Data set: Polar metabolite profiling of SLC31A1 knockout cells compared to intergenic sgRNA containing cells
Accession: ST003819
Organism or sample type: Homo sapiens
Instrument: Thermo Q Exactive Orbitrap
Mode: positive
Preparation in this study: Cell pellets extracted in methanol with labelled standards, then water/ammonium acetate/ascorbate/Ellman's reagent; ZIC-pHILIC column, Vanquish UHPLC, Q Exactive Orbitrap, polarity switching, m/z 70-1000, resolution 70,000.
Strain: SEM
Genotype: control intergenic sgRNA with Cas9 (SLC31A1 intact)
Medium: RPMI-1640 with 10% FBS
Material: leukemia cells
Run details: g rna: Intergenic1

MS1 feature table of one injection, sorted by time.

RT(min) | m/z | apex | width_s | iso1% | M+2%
6.39 | 211.088 | 2.9e5 | 14 | - | -
6.41 | 205.118 | 2.1e6 | 18 | - | -
6.41 | 120.069 | 6.9e5 | 34 | - | -
6.41 | 247.109 | 6.0e5 | 28 | - | -
6.41 | 139.087 | 5.2e5 | 16 | - | -
6.41 | 120.030 | 4.7e5 | 28 | - | -
6.41 | 139.079 | 4.2e5 | 32 | - | -
6.41 | 330.146 | 3.2e5 | 13 | - | -
6.41 | 198.043 | 3.2e5 | 43 | - | -
6.41 | 852.885 | 2.4e5 | 49 | - | -
6.41 | 837.914 | 2.4e5 | 45 | - | -
6.41 | 126.079 | 2.4e5 | 14 | - | -
6.43 | 237.087 | 8.1e5 | 17 | - | -
6.43 | 220.129 | 3.6e5 | 18 | - | -
6.43 | 186.089 | 3.0e5 | 57 | - | -
6.43 | 120.073 | 2.4e5 | 14 | - | -
6.43 | 228.103 | 2.4e5 | 11 | - | -
6.44 | 302.134 | 4.2e5 | 82 | - | -
6.44 | 102.128 | 3.7e5 | 13 | - | -
6.44 | 281.079 | 3.0e5 | 10 | - | -
6.44 | 155.045 | 2.6e5 | 14 | - | -
6.46 | 229.099 | 8.5e5 | 16 | - | -
6.46 | 172.072 | 7.8e5 | 14 | - | -
6.46 | 103.052 | 6.6e5 | 33 | - | -
6.46 | 120.031 | 3.7e5 | 18 | - | -
6.48 | 113.071 | 9.1e5 | 61 | - | -
6.48 | 349.140 | 6.7e5 | 17 | 24 | -
6.48 | 121.076 | 5.1e5 | 17 | - | -
6.48 | 311.118 | 2.5e5 | 15 | - | -
6.48 | 282.118 | 2.4e5 | 36 | - | -
6.50 | 218.175 | 5.3e5 | 15 | - | -
6.50 | 121.063 | 5.2e5 | 32 | - | -
6.50 | 190.180 | 2.3e5 | 16 | - | -
6.52 | 74.060 | 1.5e6 | 33 | - | -
6.52 | 85.028 | 7.0e5 | 30 | - | -
6.52 | 358.197 | 6.1e5 | 33 | - | -
6.52 | 175.108 | 5.8e5 | 38 | - | -
6.52 | 240.098 | 5.6e5 | 13 | - | -
6.54 | 261.116 | 3.1e5 | 15 | - | -
6.56 | 159.068 | 6.7e5 | 15 | - | -
6.56 | 102.083 | 6.3e5 | 18 | - | -
6.56 | 222.106 | 3.7e5 | 15 | - | -
6.56 | 120.101 | 3.4e5 | 28 | - | -
6.56 | 155.107 | 3.0e5 | 60 | - | -
6.56 | 248.093 | 2.5e5 | 20 | - | -
6.58 | 326.070 | 6.7e5 | 16 | - | -
6.58 | 331.153 | 5.2e5 | 33 | - | -
6.58 | 440.942 | 3.9e5 | 40 | - | -
6.58 | 222.088 | 3.5e5 | 10 | - | -
6.58 | 260.053 | 3.0e5 | 21 | - | -
6.60 | 260.113 | 2.3e6 | 21 | - | -
6.60 | 502.275 | 3.0e5 | 22 | - | -
6.60 | 279.118 | 2.9e5 | 34 | - | -
6.60 | 370.163 | 2.5e5 | 10 | - | -
6.62 | 217.082 | 2.1e6 | 18 | 11 | -
6.62 | 102.058 | 1.3e6 | 16 | - | -
6.62 | 178.123 | 6.0e5 | 26 | - | -
6.62 | 263.050 | 3.9e5 | 15 | - | -
6.62 | 237.053 | 3.6e5 | 14 | - | -
6.62 | 286.120 | 2.3e5 | 7 | - | -
6.62 | 252.098 | 2.2e5 | 17 | - | -
6.64 | 142.063 | 1.4e6 | 12 | - | -
6.64 | 102.051 | 1.1e6 | 17 | - | -
6.64 | 216.098 | 7.6e5 | 15 | - | -
6.64 | 94.052 | 3.9e5 | 12 | - | -
6.64 | 212.103 | 3.1e5 | 24 | - | -
6.64 | 244.129 | 3.0e5 | 64 | - | -
6.64 | 136.087 | 2.4e5 | 16 | - | -
6.65 | 160.074 | 1.2e6 | 14 | - | -
6.65 | 101.071 | 5.0e5 | 59 | - | -
6.65 | 170.118 | 3.0e5 | 13 | - | -
6.65 | 223.094 | 2.5e5 | 18 | - | -
6.65 | 285.071 | 2.5e5 | 21 | - | -
6.65 | 213.094 | 2.4e5 | 15 | - | -
6.65 | 168.069 | 2.2e5 | 41 | - | -
6.67 | 141.110 | 6.3e5 | 13 | - | -
6.67 | 159.130 | 5.2e5 | 13 | - | -
6.67 | 159.025 | 3.3e5 | 10 | - | -
6.67 | 164.082 | 2.9e5 | 16 | - | -
6.69 | 305.134 | 1.2e6 | 41 | - | -
6.69 | 165.051 | 6.4e5 | 29 | - | -
6.69 | 113.107 | 5.7e5 | 14 | - | -
6.69 | 282.097 | 4.1e5 | 30 | - | -
6.69 | 212.084 | 2.9e5 | 36 | - | -
6.69 | 308.133 | 2.6e5 | 30 | - | -
6.69 | 88.112 | 2.6e5 | 13 | - | -
6.71 | 90.091 | 3.6e5 | 13 | - | -
6.75 | 263.123 | 9.4e5 | 25 | - | -
6.75 | 235.129 | 3.4e5 | 47 | - | -
6.77 | 294.054 | 1.3e6 | 230 | - | -
6.77 | 351.139 | 5.3e5 | 20 | - | -
6.77 | 212.105 | 3.0e5 | 32 | - | -
6.79 | 102.059 | 6.5e5 | 18 | - | -
6.79 | 347.144 | 5.8e5 | 17 | - | -
6.79 | 179.081 | 4.8e5 | 10 | - | -
6.79 | 114.091 | 3.8e5 | 122 | - | -
6.81 | 227.086 | 6.3e5 | 9 | - | -
6.81 | 244.092 | 5.3e5 | 18 | - | -
6.81 | 145.072 | 3.2e5 | 8 | - | -
6.81 | 133.072 | 2.8e5 | 5 | - | -
6.81 | 306.108 | 2.6e5 | 18 | - | -
6.83 | 102.028 | 4.1e5 | 25 | - | -
6.85 | 306.118 | 2.1e6 | 13 | 13 | -
6.85 | 164.092 | 7.2e5 | 15 | - | -
6.85 | 263.077 | 3.9e5 | 14 | - | -
6.87 | 172.060 | 1.6e6 | 41 | - | -
6.87 | 257.113 | 1.5e6 | 14 | - | -
6.87 | 286.103 | 1.1e6 | 16 | - | -
6.87 | 436.142 | 9.9e5 | 8 | - | -
6.87 | 355.113 | 8.0e5 | 9 | - | -
6.87 | 209.092 | 6.2e5 | 18 | - | -
6.87 | 352.123 | 6.0e5 | 10 | - | -
6.87 | 300.107 | 5.9e5 | 29 | - | -
6.87 | 281.076 | 4.7e5 | 12 | - | -
6.87 | 158.154 | 4.5e5 | 40 | - | -
6.87 | 295.092 | 4.4e5 | 20 | - | -
6.87 | 177.066 | 3.8e5 | 14 | - | -
6.87 | 331.113 | 3.6e5 | 29 | - | -
6.87 | 367.150 | 2.8e5 | 7 | - | -
6.87 | 320.134 | 2.7e5 | 13 | - | -
6.87 | 333.129 | 2.7e5 | 40 | - | -
6.87 | 202.108 | 2.5e5 | 10 | - | -
6.87 | 244.118 | 2.5e5 | 8 | - | -
6.87 | 235.081 | 2.2e5 | 14 | - | -
6.89 | 258.097 | 2.3e6 | 10 | - | -
6.89 | 271.092 | 1.9e6 | 12 | - | -
6.89 | 168.066 | 1.8e6 | 22 | - | -
6.89 | 187.071 | 1.8e6 | 12 | - | -
6.89 | 267.097 | 1.3e6 | 13 | 25 | -
6.89 | 211.071 | 1.1e6 | 14 | - | -
6.89 | 218.102 | 8.3e5 | 35 | - | -
6.89 | 217.071 | 7.9e5 | 9 | - | -
6.89 | 265.082 | 4.7e5 | 16 | - | -
6.89 | 229.118 | 4.6e5 | 11 | - | -
6.89 | 327.118 | 4.4e5 | 13 | - | -
6.89 | 330.118 | 4.4e5 | 13 | - | -
6.89 | 325.102 | 4.1e5 | 14 | - | -
6.89 | 289.055 | 4.0e5 | 26 | - | -
6.89 | 388.987 | 3.5e5 | 7 | - | -
6.89 | 157.050 | 3.4e5 | 17 | - | -
6.89 | 252.086 | 3.4e5 | 20 | - | -
6.89 | 340.102 | 3.1e5 | 31 | - | -
6.89 | 380.118 | 2.8e5 | 28 | - | -
6.89 | 266.066 | 2.6e5 | 22 | - | -
6.89 | 237.050 | 2.5e5 | 6 | - | -
6.89 | 211.108 | 2.3e5 | 13 | - | -
6.90 | 199.071 | 2.2e6 | 9 | - | -
6.90 | 367.005 | 2.2e6 | 7 | 16 | -
6.90 | 259.092 | 1.9e6 | 12 | 16 | -
6.90 | 128.071 | 1.3e6 | 16 | - | -
6.90 | 273.108 | 1.0e6 | 33 | - | -
6.90 | 240.086 | 9.8e5 | 22 | - | -
6.90 | 153.066 | 9.4e5 | 20 | - | -
6.90 | 172.024 | 9.4e5 | 9 | - | -
6.90 | 210.076 | 9.3e5 | 11 | - | -
6.90 | 239.102 | 8.9e5 | 36 | - | -
6.90 | 270.097 | 8.2e5 | 14 | - | -
6.90 | 289.103 | 8.1e5 | 25 | - | -
6.90 | 316.102 | 8.0e5 | 30 | - | -
6.90 | 168.011 | 7.7e5 | 8 | - | -
6.90 | 253.082 | 7.1e5 | 11 | - | -
6.90 | 266.087 | 6.7e5 | 8 | - | -
6.90 | 315.118 | 6.4e5 | 32 | - | -
6.90 | 228.098 | 6.2e5 | 14 | - | -
6.90 | 272.087 | 6.2e5 | 8 | - | -
6.90 | 313.103 | 6.1e5 | 15 | - | -
6.90 | 135.055 | 5.8e5 | 8 | - | -
6.90 | 193.061 | 5.5e5 | 10 | - | -
6.90 | 214.082 | 5.4e5 | 7 | - | -
6.90 | 394.134 | 5.3e5 | 30 | - | -
6.90 | 301.103 | 5.0e5 | 30 | - | -
6.90 | 278.087 | 5.0e5 | 15 | - | -
6.90 | 197.044 | 4.9e5 | 10 | - | -
6.90 | 273.071 | 4.9e5 | 9 | - | -
6.90 | 348.994 | 4.8e5 | 7 | - | -
6.90 | 337.053 | 4.8e5 | 6 | - | -
6.90 | 316.113 | 4.7e5 | 13 | - | -
6.90 | 354.081 | 4.5e5 | 8 | - | -
6.90 | 242.102 | 4.4e5 | 12 | - | -
6.90 | 208.060 | 4.0e5 | 14 | - | -
6.90 | 386.107 | 3.9e5 | 28 | - | -
6.90 | 297.060 | 3.9e5 | 8 | - | -
6.90 | 284.112 | 3.6e5 | 10 | - | -
6.90 | 358.113 | 3.6e5 | 26 | - | -
6.90 | 212.067 | 3.6e5 | 6 | - | -
6.90 | 245.065 | 3.6e5 | 26 | - | -
6.90 | 134.060 | 3.3e5 | 6 | - | -
6.90 | 182.081 | 3.1e5 | 22 | - | -
6.90 | 194.056 | 2.9e5 | 7 | - | -
6.90 | 175.079 | 2.9e5 | 17 | - | -
6.90 | 382.134 | 2.9e5 | 29 | - | -
6.90 | 151.050 | 2.7e5 | 8 | - | -
6.90 | 150.055 | 2.7e5 | 47 | - | -
6.90 | 422.129 | 2.6e5 | 6 | - | -
6.90 | 388.123 | 2.6e5 | 26 | - | -
6.90 | 302.123 | 2.4e5 | 12 | - | -
6.90 | 240.050 | 2.3e5 | 22 | - | -
6.92 | 109.040 | 2.1e6 | 8 | - | -
6.92 | 203.139 | 1.9e6 | 11 | - | -
6.92 | 242.066 | 1.8e6 | 9 | - | -
6.92 | 212.055 | 1.7e6 | 9 | - | -
6.92 | 146.081 | 1.3e6 | 21 | - | -
6.92 | 166.061 | 1.2e6 | 9 | - | -
6.92 | 188.092 | 1.2e6 | 13 | - | -
6.92 | 275.076 | 1.0e6 | 8 | - | -
6.92 | 315.071 | 8.6e5 | 9 | - | -
6.92 | 140.071 | 8.4e5 | 10 | - | -
6.92 | 257.077 | 8.2e5 | 8 | - | -
6.92 | 311.087 | 7.9e5 | 11 | - | -
6.92 | 287.123 | 7.8e5 | 33 | - | -
6.92 | 385.123 | 7.7e5 | 9 | - | -
6.92 | 113.035 | 7.2e5 | 7 | - | -
6.92 | 258.108 | 7.1e5 | 13 | - | -
6.92 | 268.081 | 7.1e5 | 21 | - | -
6.92 | 224.055 | 6.7e5 | 10 | - | -
6.92 | 148.097 | 6.2e5 | 11 | - | -
6.92 | 332.097 | 6.2e5 | 16 | - | -
6.92 | 254.066 | 6.0e5 | 17 | - | -
6.92 | 283.092 | 5.9e5 | 13 | - | -
6.92 | 284.076 | 5.9e5 | 28 | - | -
6.92 | 364.123 | 5.7e5 | 32 | - | -
6.92 | 344.097 | 4.9e5 | 24 | - | -
6.92 | 270.061 | 4.7e5 | 13 | - | -
6.92 | 357.129 | 4.5e5 | 12 | - | -
6.92 | 288.119 | 4.4e5 | 10 | - | -
6.92 | 179.045 | 4.4e5 | 7 | - | -
6.92 | 310.092 | 4.1e5 | 13 | - | -
6.92 | 303.071 | 4.1e5 | 15 | - | -
6.92 | 170.081 | 3.7e5 | 17 | - | -
6.92 | 331.065 | 3.7e5 | 9 | - | -
6.92 | 265.093 | 3.7e5 | 7 | - | -
6.92 | 257.065 | 3.5e5 | 15 | - | -
6.92 | 317.086 | 3.3e5 | 26 | - | -
6.92 | 310.112 | 3.2e5 | 15 | - | -
6.92 | 326.086 | 3.2e5 | 31 | - | -
6.92 | 356.097 | 3.0e5 | 15 | - | -
6.92 | 187.060 | 3.0e5 | 30 | - | -
6.92 | 360.128 | 3.0e5 | 14 | - | -
6.92 | 152.071 | 2.9e5 | 13 | - | -
6.92 | 279.097 | 2.6e5 | 9 | - | -
6.92 | 235.071 | 2.5e5 | 20 | - | -
6.92 | 300.071 | 2.5e5 | 28 | - | -
6.92 | 317.097 | 2.5e5 | 13 | - | -
6.92 | 342.081 | 2.3e5 | 16 | - | -
6.92 | 210.040 | 2.2e5 | 16 | - | -
6.94 | 256.081 | 2.0e6 | 21 | 15 | -
6.94 | 304.102 | 1.3e6 | 32 | - | -
6.94 | 108.044 | 1.1e6 | 8 | - | -
6.94 | 156.029 | 9.4e5 | 10 | - | -
6.94 | 134.081 | 9.4e5 | 24 | - | -
6.94 | 158.081 | 8.9e5 | 17 | - | -
6.94 | 272.076 | 8.9e5 | 11 | - | -
6.94 | 230.102 | 7.5e5 | 40 | - | -
6.94 | 157.054 | 7.2e5 | 7 | - | -
6.94 | 314.087 | 6.7e5 | 26 | - | -
6.94 | 318.118 | 6.4e5 | 33 | - | -
6.94 | 376.123 | 5.9e5 | 29 | - | -
6.94 | 138.019 | 5.6e5 | 9 | - | -
6.94 | 308.097 | 5.4e5 | 13 | - | -
6.94 | 322.113 | 5.4e5 | 36 | - | -
6.94 | 238.071 | 5.0e5 | 25 | - | -
6.94 | 182.045 | 5.0e5 | 14 | - | -
6.94 | 185.064 | 4.8e5 | 14 | - | -
6.94 | 320.097 | 4.8e5 | 24 | - | -
6.94 | 559.997 | 3.4e5 | 9 | - | -
6.94 | 258.060 | 3.2e5 | 23 | - | -
6.94 | 287.076 | 2.9e5 | 16 | - | -
6.94 | 416.118 | 2.9e5 | 9 | - | -
6.94 | 345.081 | 2.9e5 | 22 | - | -
6.94 | 164.055 | 2.8e5 | 16 | - | -
6.94 | 214.119 | 2.4e5 | 14 | - | -
6.94 | 360.091 | 2.3e5 | 7 | - | -
6.94 | 139.039 | 2.2e5 | 13 | - | -
6.96 | 166.050 | 1.7e6 | 9 | - | -
6.96 | 305.086 | 1.4e6 | 11 | - | -
6.96 | 290.087 | 1.1e6 | 14 | - | -
6.96 | 225.087 | 9.8e5 | 15 | - | -
6.96 | 266.077 | 7.9e5 | 9 | - | -
6.96 | 354.102 | 6.7e5 | 16 | - | -
6.96 | 334.113 | 6.7e5 | 36 | - | -
6.96 | 158.058 | 6.6e5 | 10 | - | -
6.96 | 223.071 | 6.1e5 | 16 | - | -
6.96 | 163.050 | 5.7e5 | 9 | - | -
6.96 | 236.094 | 5.7e5 | 5 | - | -
6.96 | 110.060 | 4.0e5 | 20 | - | -
6.96 | 180.077 | 3.6e5 | 17 | - | -
6.96 | 312.092 | 3.5e5 | 23 | - | -
6.96 | 160.097 | 3.4e5 | 16 | - | -
6.96 | 327.069 | 2.9e5 | 13 | - | -
6.96 | 319.065 | 2.8e5 | 8 | - | -
6.96 | 312.107 | 2.6e5 | 28 | - | -
6.96 | 251.066 | 2.5e5 | 25 | - | -
6.98 | 248.113 | 1.8e6 | 25 | - | -
6.98 | 200.092 | 1.1e6 | 13 | - | -
6.98 | 140.048 | 7.6e5 | 8 | - | -
6.98 | 299.087 | 6.1e5 | 14 | - | -
6.98 | 298.092 | 6.1e5 | 29 | - | -
6.98 | 186.124 | 5.2e5 | 10 | - | -
6.98 | 290.123 | 3.8e5 | 31 | - | -
6.98 | 209.056 | 2.5e5 | 17 | - | -
6.98 | 282.060 | 2.4e5 | 26 | - | -
6.98 | 260.009 | 2.2e5 | 5 | - | -
7.00 | 297.108 | 5.5e5 | 22 | - | -
7.00 | 424.144 | 5.3e5 | 11 | - | -
7.00 | 118.050 | 5.0e5 | 18 | - | -
7.00 | 162.095 | 4.5e5 | 30 | - | -
7.00 | 236.076 | 3.6e5 | 18 | - | -
7.00 | 373.123 | 3.5e5 | 40 | - | -
7.00 | 383.217 | 2.6e5 | 23 | - | -
7.02 | 292.113 | 2.3e6 | 15 | 9 | -
7.02 | 144.982 | 2.0e6 | 46 | - | -
7.02 | 129.102 | 1.5e6 | 12 | - | -
7.02 | 241.082 | 1.4e6 | 15 | - | -
7.02 | 130.086 | 6.4e5 | 13 | - | -
7.02 | 208.024 | 5.1e5 | 10 | - | -
7.02 | 146.045 | 2.8e5 | 17 | - | -
7.04 | 285.108 | 1.3e6 | 22 | - | -
7.04 | 195.038 | 1.0e6 | 10 | - | -
7.04 | 139.087 | 5.6e5 | 16 | - | -
7.04 | 336.128 | 5.6e5 | 35 | - | -
7.04 | 197.092 | 5.6e5 | 31 | - | -
7.04 | 251.102 | 5.4e5 | 16 | - | -
7.04 | 172.108 | 5.3e5 | 15 | - | -
7.04 | 322.124 | 4.8e5 | 10 | - | -
7.04 | 261.144 | 2.4e5 | 9 | - | -
7.04 | 284.033 | 2.4e5 | 5 | - | -
7.04 | 331.152 | 2.2e5 | 13 | - | -
7.06 | 232.081 | 2.3e6 | 25 | - | -
7.06 | 168.029 | 1.8e6 | 13 | - | -
7.06 | 190.082 | 5.3e5 | 13 | - | -
7.06 | 276.119 | 3.1e5 | 13 | - | -
7.06 | 255.050 | 2.8e5 | 15 | - | -
7.08 | 195.076 | 1.0e6 | 16 | - | -
7.08 | 206.102 | 8.3e5 | 38 | - | -
7.08 | 192.106 | 6.7e5 | 36 | - | -
7.08 | 219.050 | 5.3e5 | 9 | - | -
7.08 | 197.056 | 5.2e5 | 23 | - | -
7.10 | 171.040 | 9.0e5 | 12 | - | -
7.10 | 146.980 | 8.4e5 | 79 | - | -
7.10 | 290.134 | 5.7e5 | 9 | - | -
7.10 | 122.024 | 5.7e5 | 14 | - | -
7.10 | 160.060 | 5.7e5 | 28 | - | -
7.10 | 207.098 | 3.3e5 | 21 | - | -
7.10 | 178.050 | 2.8e5 | 21 | - | -
7.10 | 250.082 | 2.6e5 | 10 | - | -
7.12 | 361.076 | 5.9e5 | 21 | - | -
7.12 | 277.103 | 5.6e5 | 18 | - | -
7.12 | 296.148 | 5.5e5 | 9 | - | -
7.12 | 260.124 | 5.1e5 | 25 | - | -
7.12 | 296.076 | 5.1e5 | 25 | - | -
7.12 | 287.087 | 3.3e5 | 24 | - | -
7.12 | 295.057 | 2.9e5 | 47 | - | -
7.12 | 384.091 | 2.5e5 | 18 | - | -
7.12 | 203.066 | 2.4e5 | 10 | - | -
7.13 | 196.060 | 2.3e6 | 13 | 8 | -
7.13 | 306.099 | 4.2e5 | 9 | - | -
7.13 | 214.032 | 4.0e5 | 7 | - | -
7.13 | 128.082 | 3.7e5 | 16 | - | -
7.13 | 212.087 | 3.3e5 | 10 | - | -
7.13 | 214.144 | 3.1e5 | 33 | - | -
7.13 | 191.164 | 2.7e5 | 85 | - | -
7.13 | 182.048 | 2.7e5 | 6 | - | -
7.13 | 263.076 | 2.6e5 | 12 | - | -
7.13 | 228.050 | 2.5e5 | 22 | - | -
7.15 | 250.092 | 2.1e6 | 16 | - | -
7.15 | 192.050 | 1.8e6 | 10 | - | -
7.15 | 174.040 | 5.6e5 | 10 | - | -
7.15 | 151.079 | 5.4e5 | 21 | - | -
7.15 | 272.124 | 4.9e5 | 23 | - | -
7.15 | 279.118 | 3.0e5 | 21 | - | -
7.15 | 127.039 | 2.3e5 | 25 | - | -
7.17 | 123.097 | 7.2e5 | 10 | - | -
7.17 | 136.060 | 4.8e5 | 21 | - | -
7.17 | 181.061 | 4.3e5 | 16 | - | -
7.17 | 176.055 | 3.3e5 | 14 | - | -
7.17 | 207.076 | 2.7e5 | 63 | - | -
7.17 | 166.097 | 2.7e5 | 81 | - | -
7.17 | 378.102 | 2.4e5 | 20 | - | -
7.17 | 76.088 | 2.3e5 | 7 | - | -
7.19 | 114.055 | 1.2e6 | 26 | - | -
7.19 | 256.092 | 5.5e5 | 12 | - | -
7.19 | 216.050 | 5.2e5 | 10 | - | -
7.19 | 304.150 | 4.2e5 | 31 | - | -
7.19 | 212.084 | 3.9e5 | 36 | - | -
7.19 | 212.104 | 3.4e5 | 21 | - | -
7.19 | 663.452 | 2.6e5 | 9 | - | -
7.19 | 168.138 | 2.5e5 | 16 | - | -
7.19 | 120.069 | 2.4e5 | 16 | - | -
7.21 | 288.107 | 1.8e6 | 21 | 17 | -
7.21 | 222.086 | 7.9e5 | 15 | - | -
7.21 | 272.087 | 6.9e5 | 10 | - | -
7.21 | 187.108 | 6.5e5 | 20 | - | -
7.21 | 206.066 | 4.8e5 | 17 | - | -
7.21 | 214.099 | 4.1e5 | 58 | - | -
7.21 | 122.070 | 3.1e5 | 17 | - | -
7.21 | 175.071 | 2.9e5 | 18 | - | -
7.21 | 139.039 | 2.6e5 | 16 | - | -
7.21 | 251.095 | 2.6e5 | 12 | - | -
7.23 | 200.103 | 6.3e5 | 20 | - | -
7.23 | 187.079 | 3.1e5 | 18 | - | -
